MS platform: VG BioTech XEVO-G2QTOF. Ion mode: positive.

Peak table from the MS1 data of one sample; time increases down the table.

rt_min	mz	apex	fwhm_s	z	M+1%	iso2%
5.28	607.160	2.9e2	1	-	-	-
5.28	379.664	4.0e2	2	-	-	-
5.28	777.340	3.8e2	1	-	-	-
5.29	371.166	5.6e2	2	-	-	-
5.29	509.174	6.3e2	1	1	26	-
5.30	610.284	4.8e2	1	1	30	-
5.30	130.008	3.2e2	3	-	-	-
5.31	797.367	4.1e2	0	-	-	-
5.31	130.966	3.3e2	4	-	-	-
5.32	608.254	6.5e2	1	-	-	-
5.32	796.339	4.2e2	1	-	-	-
5.32	583.212	4.3e2	1	-	-	-
5.32	590.261	4.6e2	0	-	-	-
5.33	422.207	4.3e2	1	-	-	-
5.33	381.136	3.5e2	1	-	-	-
5.34	527.184	3.6e2	1	-	-	-
5.34	169.977	3.4e2	8	-	-	-
5.34	415.321	3.1e2	1	1	28	-
5.34	283.169	7.9e2	2	-	-	-
5.35	451.247	4.7e2	1	-	-	-
5.35	381.134	3.3e2	1	-	-	-
5.35	795.367	3.2e2	1	-	-	-
5.35	796.361	2.9e2	1	-	-	-
5.35	531.212	3.2e2	2	-	-	-
5.35	591.154	7.0e2	3	-	-	-
5.35	565.204	4.6e2	1	-	-	-
5.36	549.209	4.4e2	1	-	-	-
5.36	158.005	5.5e2	1	-	-	-
5.36	265.163	2.9e2	1	-	-	-
5.36	128.951	3.4e2	3	-	-	-
5.36	485.253	3.6e2	2	-	-	-
5.36	565.219	4.7e2	1	1	38	-
5.37	719.316	7.3e2	1	-	-	-
5.37	608.279	3.3e2	1	-	-	-
5.37	585.227	6.4e2	2	-	-	-
5.37	283.171	5.6e2	1	-	-	-
5.37	405.285	3.0e2	1	-	-	-
5.37	591.169	4.8e2	1	-	-	-
5.37	740.328	4.0e2	2	-	-	-
5.37	609.163	3.0e2	2	-	-	-
5.38	719.327	7.2e2	1	-	-	-
5.38	585.240	3.6e2	1	-	-	-
5.38	585.215	3.3e2	1	-	-	-
5.38	342.152	4.1e2	2	-	-	-
5.38	591.161	4.0e2	1	-	-	-
5.39	719.306	5.9e2	1	-	-	-
5.39	552.249	3.2e2	1	-	-	-
5.39	565.207	5.7e2	1	-	-	-
5.39	169.974	3.3e2	1	-	-	-
5.39	155.107	2.9e2	2	-	-	-
5.40	551.236	6.5e2	1	-	-	-
5.40	485.254	3.0e2	3	-	-	-
5.40	442.309	2.9e2	1	1	42	-
5.40	576.300	5.6e2	1	-	-	-
5.41	551.246	4.6e2	1	-	-	-
5.42	125.096	3.5e2	1	-	-	-
5.42	590.274	3.3e2	1	-	-	-
5.42	551.237	3.8e2	1	-	-	-
5.43	610.311	3.9e2	2	-	-	-
5.43	738.360	3.8e2	1	-	-	-
5.43	708.383	4.2e2	1	-	-	-
5.43	130.007	3.4e2	3	-	-	-
5.43	422.202	3.3e2	1	1	25	-
5.43	584.216	2.9e2	2	-	-	-
5.43	805.347	3.5e2	1	1	35	41
5.43	768.409	3.2e2	2	-	-	-
5.43	590.285	2.9e2	0	-	-	-
5.43	155.106	3.9e2	2	-	-	-
5.43	805.335	3.4e2	2	-	-	-
5.44	592.297	3.2e2	2	-	-	-
5.44	112.018	6.1e2	1	-	-	-
5.44	707.350	5.0e2	1	-	-	-
5.44	186.960	3.4e2	1	-	-	-
5.45	405.276	3.1e2	2	-	-	-
5.46	485.251	3.7e2	1	-	-	-
5.46	158.003	7.2e2	1	-	-	-
5.47	453.257	3.6e2	1	-	-	-
5.48	435.260	6.1e2	1	-	-	-
5.48	551.218	3.6e2	1	1	32	-
5.48	737.322	3.4e2	1	1	66	-
5.48	283.205	5.1e2	1	-	-	-
5.48	293.190	3.2e2	1	-	-	-
5.49	130.008	4.6e2	2	-	-	-
5.49	534.224	6.0e2	1	-	-	-
5.49	547.192	3.1e2	1	-	-	-
5.50	311.195	3.7e2	1	-	-	-
5.50	283.211	4.1e2	1	-	-	-
5.50	239.178	3.5e2	2	-	-	-
5.50	125.097	2.9e2	1	-	-	-
5.51	112.018	4.9e2	4	-	-	-
5.51	534.209	3.2e2	2	-	-	-
5.51	283.206	7.3e2	1	1	26	-
5.51	311.205	3.9e2	3	-	-	-
5.51	311.200	4.4e2	2	-	-	-
5.52	408.261	7.1e2	1	-	-	-
5.53	551.238	3.3e2	1	-	-	-
5.53	534.221	3.2e2	1	-	-	-
5.53	110.019	3.8e2	3	-	-	-
5.54	547.192	6.0e2	1	-	-	-
5.54	533.230	4.2e2	1	-	-	-
5.54	435.260	2.9e2	1	-	-	-
5.55	549.215	3.3e2	2	-	-	-
5.55	525.277	3.1e2	2	-	-	-
5.55	556.277	3.4e2	1	-	-	-
5.55	469.262	3.3e2	1	-	-	-
5.55	585.211	4.6e2	1	-	-	-
5.55	433.336	3.9e2	2	-	-	-
5.55	504.284	5.5e2	1	-	-	-
5.55	433.328	4.6e2	1	-	-	-
5.56	639.191	6.7e2	1	-	-	-
5.56	545.201	4.1e2	2	-	-	-
5.56	548.197	3.8e2	1	-	-	-
5.56	450.232	3.0e2	1	-	-	-
5.56	486.249	7.4e2	1	-	-	-
5.56	451.246	4.0e2	2	-	-	-
5.56	529.194	4.1e2	4	-	-	-
5.57	528.196	4.8e2	3	-	-	-
5.57	1184.469	3.3e2	1	-	-	-
5.57	639.180	3.8e2	1	-	-	-
5.57	1086.477	5.8e2	3	1	49	-
5.57	618.248	3.7e2	1	-	-	-
5.57	566.223	6.2e2	1	1	49	-
5.57	487.273	4.9e2	1	-	-	-
5.57	640.197	3.1e2	1	-	-	-
5.57	1123.508	6.3e2	3	-	-	-
5.57	1085.449	4.6e2	1	-	-	-
5.57	107.084	4.3e2	2	-	-	-
5.57	299.171	3.2e2	1	-	-	-
5.58	1166.445	5.7e2	2	-	-	-
5.58	451.237	3.1e2	2	-	-	-
5.58	618.258	6.5e2	2	-	-	-
5.58	586.220	4.8e2	3	-	-	-
5.58	548.207	5.2e2	2	-	-	-
5.58	1185.441	5.0e2	2	-	-	-
5.58	1183.471	5.9e2	2	-	-	-
5.58	299.160	4.8e2	1	-	-	-
5.58	567.216	4.3e2	2	-	-	-
5.58	548.321	2.9e2	1	-	-	-
5.59	487.258	4.9e2	2	-	-	-
5.59	1204.489	4.7e2	2	1	82	32
5.59	628.274	3.8e2	2	-	-	-
5.59	1165.481	3.6e2	1	-	-	-
5.59	1165.432	7.9e2	3	-	-	-
5.59	618.265	7.4e2	1	1	31	-
5.59	566.207	6.9e2	2	-	-	-
5.59	1184.444	6.3e2	1	-	-	-
5.59	1123.530	4.7e2	1	-	-	-
5.59	1086.459	3.9e2	1	-	-	-
5.59	1204.421	3.3e2	1	-	-	-
5.59	171.090	4.7e2	2	-	-	-
5.59	566.217	6.6e2	3	-	-	-
5.59	1104.496	6.4e2	2	1	47	16
5.59	468.248	6.3e2	3	-	-	-
5.59	431.217	5.1e2	1	-	-	-
5.59	126.098	4.6e2	5	-	-	-
5.59	529.187	3.8e2	1	-	-	-
5.60	431.222	5.2e2	4	-	-	-
5.60	151.075	4.1e2	2	-	-	-
5.60	639.187	7.4e2	2	-	-	-
5.60	618.256	6.5e2	1	-	-	-
5.60	1183.433	4.7e2	1	-	-	-
5.60	1185.470	4.6e2	1	-	-	-
5.60	317.174	4.4e2	1	1	32	-
5.60	398.131	3.2e2	1	-	-	-
5.60	299.163	5.5e2	1	-	-	-
5.60	487.264	5.0e2	1	1	15	-
5.60	469.253	3.1e2	2	-	-	-
5.60	505.269	3.4e2	2	-	-	-
5.61	586.228	5.0e2	1	-	-	-
5.61	95.085	3.0e2	1	-	-	-
5.61	1085.473	7.8e2	1	-	-	-
5.61	450.229	3.5e2	1	-	-	-
5.61	646.295	3.2e2	2	-	-	-
5.61	1103.521	3.0e2	1	1	61	-
5.61	549.207	3.0e2	1	-	-	-
5.61	317.169	3.4e2	1	-	-	-
5.62	639.181	6.8e2	1	-	-	-
5.63	139.110	3.4e2	1	-	-	-
5.63	618.260	5.2e2	1	-	-	-
5.63	397.124	3.5e2	1	-	-	-
5.63	565.233	3.7e2	1	-	-	-
5.63	547.204	5.1e2	0	-	-	-
5.64	1201.484	5.1e2	1	-	-	-
5.64	596.238	4.4e2	2	-	-	-
5.64	158.004	6.1e2	2	-	-	-
5.64	565.217	4.7e2	1	-	-	-
5.64	483.315	2.9e2	1	-	-	-
5.64	139.113	3.0e2	1	-	-	-
5.65	110.019	3.7e2	1	-	-	-
5.65	594.235	3.0e2	1	-	-	-
5.65	596.254	3.2e2	1	-	-	-
5.65	405.281	4.8e2	3	-	-	-
5.65	139.111	3.1e2	3	-	-	-
5.66	596.244	3.5e2	0	1	61	-
5.66	721.337	4.7e2	1	-	-	-
5.67	158.001	5.9e2	2	-	-	-
5.67	423.293	4.5e2	2	-	-	-
5.67	594.326	4.3e2	1	1	54	-
5.67	485.253	5.5e2	1	-	-	-
5.67	583.206	5.3e2	1	-	-	-
5.67	125.098	3.9e2	1	-	-	-
5.67	483.313	3.4e2	1	-	-	-
5.67	186.956	2.9e2	3	-	-	-
5.68	595.315	4.2e2	2	-	-	-
5.68	406.200	3.9e2	1	-	-	-
5.68	576.298	5.0e2	1	-	-	-
5.68	721.328	4.1e2	1	-	-	-
5.69	576.309	3.0e2	1	-	-	-
5.69	595.233	4.6e2	1	-	-	-
5.69	130.965	3.4e2	1	-	-	-
5.69	721.341	3.6e2	1	1	36	22
5.70	125.097	4.2e2	1	-	-	-
5.70	594.317	4.9e2	1	-	-	-
5.70	509.168	2.9e2	1	-	-	-
5.70	595.383	6.7e2	1	-	-	-
5.70	548.329	4.2e2	2	-	-	-
5.71	520.291	5.3e2	3	-	-	-
5.71	415.319	7.0e2	3	-	-	-
5.71	158.002	6.2e2	7	-	-	-
5.71	325.113	6.7e2	3	-	-	-
5.71	365.141	4.7e2	2	1	21	-
5.71	548.317	4.3e2	3	-	-	-
5.71	551.233	3.3e2	2	-	-	-
5.72	441.303	4.4e2	3	-	-	-
5.74	549.213	3.5e2	2	-	-	-
5.76	170.088	5.3e2	4	1	13	-
5.76	110.019	3.9e2	8	-	-	-
5.76	130.007	3.8e2	4	-	-	-
5.77	568.224	4.0e2	2	1	46	-
5.77	128.950	3.7e2	2	-	-	-
5.78	130.966	3.3e2	2	-	-	-
5.79	112.017	6.0e2	3	-	-	-
5.79	433.336	3.6e2	1	-	-	-
5.79	169.978	3.1e2	2	-	-	-
5.79	130.010	3.1e2	1	-	-	-
5.81	551.239	2.9e2	1	-	-	-
5.81	533.221	4.9e2	2	-	-	-
5.81	551.229	4.3e2	0	-	-	-
5.82	612.286	3.4e2	1	-	-	-
5.82	171.101	3.0e2	2	-	-	-
5.82	631.303	3.0e2	1	-	-	-
5.82	1036.476	7.2e2	1	-	-	-
5.82	382.142	4.4e2	1	-	-	-
5.82	624.197	3.5e2	2	-	-	-
5.83	1154.465	3.9e2	1	-	-	-
5.83	126.099	5.8e2	2	-	-	-
5.83	567.168	4.0e2	1	-	-	-
5.83	1036.506	6.2e2	1	-	-	-
5.83	630.304	6.1e2	2	-	-	-
5.83	1097.436	5.0e2	1	-	-	-
5.83	513.204	4.3e2	1	-	-	-
5.83	937.519	3.6e2	1	-	-	-
5.84	919.509	3.0e2	1	-	-	-
5.84	955.528	3.9e2	2	-	-	-
5.84	623.193	7.4e2	3	-	-	-
5.84	171.090	6.1e2	1	-	-	-
5.84	612.281	5.9e2	2	-	-	-
5.84	570.243	5.2e2	1	-	-	-
5.84	416.228	5.1e2	2	-	-	-
5.84	1135.458	7.6e2	1	1	43	-
5.84	1055.497	7.4e2	2	-	-	-
5.84	736.300	5.2e2	1	-	-	-
5.84	919.497	3.9e2	1	-	-	-
5.84	1169.950	3.5e2	1	1	87	-
5.84	567.170	5.0e2	2	-	-	-
5.84	1135.416	3.6e2	1	-	-	-
5.84	319.189	3.3e2	3	-	-	-
5.85	973.549	4.9e2	1	-	-	-
5.85	609.167	4.8e2	1	-	-	-
5.85	125.058	3.2e2	2	-	-	-
5.85	1018.486	5.6e2	1	-	-	-
5.85	1055.463	4.8e2	1	-	-	-
5.85	151.077	4.1e2	1	-	-	-
5.85	1097.406	4.1e2	1	1	76	-
5.85	363.123	3.0e2	1	-	-	-
5.85	1073.527	7.5e2	2	-	-	-
5.85	937.501	5.1e2	2	1	70	-
5.85	471.262	4.8e2	2	-	-	-
5.85	1116.433	4.7e2	3	-	-	-
5.85	1187.454	2.9e2	1	-	-	-
5.85	551.219	6.8e2	3	-	-	-
5.85	382.140	6.6e2	6	-	-	-
5.85	736.308	6.5e2	1	-	-	-
5.85	630.294	5.2e2	2	-	-	-
5.85	514.319	4.0e2	1	-	-	-
5.85	124.083	7.1e2	6	-	-	-
5.86	513.195	7.7e2	4	1	27	-
5.86	533.197	6.9e2	1	-	-	-
5.86	1018.467	5.7e2	3	-	-	-
5.86	1161.465	3.3e2	1	-	-	-
5.86	483.202	3.2e2	4	-	-	-
5.86	974.529	5.8e2	1	-	-	-
5.86	612.274	3.0e2	0	-	-	-
5.86	397.213	2.9e2	1	-	-	-
5.86	434.240	7.0e2	2	-	-	-
5.86	1037.478	6.8e2	1	1	56	-
5.86	609.171	6.1e2	1	-	-	-
5.86	551.210	5.7e2	1	-	-	-
5.86	991.527	4.0e2	2	-	-	-
5.86	956.523	3.5e2	4	-	-	-
5.86	1463.092	3.5e2	1	-	-	-
5.86	532.328	3.2e2	2	-	-	-
5.86	171.093	5.3e2	4	-	-	-
5.86	1115.451	5.2e2	2	-	-	-
5.86	609.157	5.0e2	4	-	-	-
5.86	95.085	3.4e2	3	-	-	-
5.86	1117.435	2.9e2	3	-	-	-
5.86	973.528	7.6e2	4	-	-	-
5.86	1170.967	4.1e2	2	-	-	-
5.86	1412.604	3.3e2	2	1	116	46
5.87	107.085	6.2e2	2	-	-	-
5.87	1154.449	4.6e2	4	-	-	-
5.87	991.540	4.2e2	1	-	-	-
5.87	1413.085	3.5e2	1	-	-	-
5.87	1170.946	3.1e2	1	-	-	-
5.87	1115.409	2.9e2	1	-	-	-
5.87	1017.491	5.2e2	1	-	-	-
5.87	1097.411	4.8e2	1	-	-	-
5.87	974.539	4.2e2	2	-	-	-
5.87	434.249	3.8e2	1	-	-	-
5.87	1174.456	3.4e2	1	-	-	-
5.87	1056.488	3.8e2	2	-	-	-
5.87	983.365	3.2e2	1	-	-	-
5.87	919.509	3.1e2	1	-	-	-
5.88	983.379	3.3e2	1	-	-	-
5.88	284.172	2.9e2	3	-	-	-
5.88	612.292	4.4e2	1	-	-	-
5.88	1116.417	4.1e2	1	-	-	-
5.88	1462.074	3.6e2	1	-	-	-
5.88	1404.082	3.3e2	1	1	88	-
5.88	1092.518	7.6e2	4	-	-	-
5.88	471.266	5.1e2	3	-	-	-
5.88	974.522	3.8e2	1	-	-	-
5.88	416.222	2.9e2	1	-	-	-
5.88	151.074	7.5e2	7	-	-	-
5.88	1135.472	3.5e2	1	-	-	-
5.89	471.279	3.8e2	2	-	-	-
5.89	1413.098	3.2e2	1	-	-	-
5.89	1169.935	3.2e2	1	-	-	-
5.89	1169.992	3.0e2	3	-	-	-
5.89	938.512	3.8e2	1	-	-	-
5.89	1074.481	3.6e2	1	-	-	-
5.89	973.552	3.5e2	1	-	-	-
5.89	514.309	3.3e2	3	-	-	-
5.89	416.236	4.3e2	1	-	-	-
5.89	937.520	4.0e2	1	-	-	-
5.89	1174.474	3.8e2	1	-	-	-
5.90	630.297	7.1e2	1	-	-	-
5.90	109.064	3.2e2	3	-	-	-
5.90	265.158	7.6e2	5	-	-	-
5.90	126.098	7.2e2	5	-	-	-
5.90	452.239	4.6e2	1	-	-	-
5.90	1018.470	3.6e2	1	-	-	-
5.90	284.173	2.9e2	1	-	-	-
5.90	1153.440	7.2e2	1	-	-	-
5.90	623.180	3.3e2	1	-	-	-
5.90	974.539	2.9e2	1	-	-	-
5.90	1135.451	6.3e2	1	-	-	-
5.90	1092.501	5.2e2	1	-	-	-
5.90	452.256	4.5e2	1	-	-	-
5.90	1037.484	3.9e2	0	-	-	-
5.91	107.086	5.8e2	4	-	-	-
5.91	1055.478	5.4e2	1	1	36	-
5.91	623.204	4.8e2	1	-	-	-
5.91	1152.478	7.9e2	1	-	-	-
5.91	1173.458	5.6e2	1	-	-	-
5.91	514.321	3.8e2	1	-	-	-
5.91	1134.407	3.8e2	1	-	-	-
5.91	603.267	4.5e2	2	-	-	-
5.92	452.249	5.5e2	1	-	-	-
5.92	612.276	4.4e2	0	-	-	-
5.92	550.237	3.8e2	1	-	-	-
5.92	551.208	3.7e2	1	-	-	-
5.92	533.199	3.3e2	1	-	-	-
5.92	1091.492	6.5e2	1	-	-	-
5.92	1017.474	4.4e2	1	-	-	-
5.92	1036.492	5.5e2	1	-	-	-
5.92	1134.455	5.0e2	0	-	-	-
5.92	107.083	4.3e2	1	-	-	-
5.93	1073.490	5.4e2	1	-	-	-
5.93	630.286	5.2e2	2	-	-	-
5.93	612.284	3.2e2	1	-	-	-
5.93	1037.488	3.3e2	1	-	-	-
5.93	1134.430	4.6e2	1	-	-	-
5.93	570.237	4.6e2	0	1	23	-
5.93	630.294	6.8e2	1	1	24	14
5.93	171.088	3.8e2	2	-	-	-
5.93	488.264	3.1e2	1	-	-	-
5.93	1152.432	4.3e2	1	-	-	-
5.94	624.203	3.0e2	2	-	-	-
5.94	451.251	5.0e2	2	-	-	-
5.94	1172.451	4.8e2	1	-	-	-
5.94	623.179	3.2e2	1	-	-	-
5.95	1053.499	4.3e2	1	-	-	-
5.95	630.287	3.1e2	1	-	-	-
5.95	1171.498	5.0e2	1	-	-	-
5.96	487.275	3.2e2	1	-	-	-
5.96	487.259	3.3e2	1	-	-	-
5.96	469.255	7.9e2	1	-	-	-
5.97	469.266	3.4e2	1	-	-	-
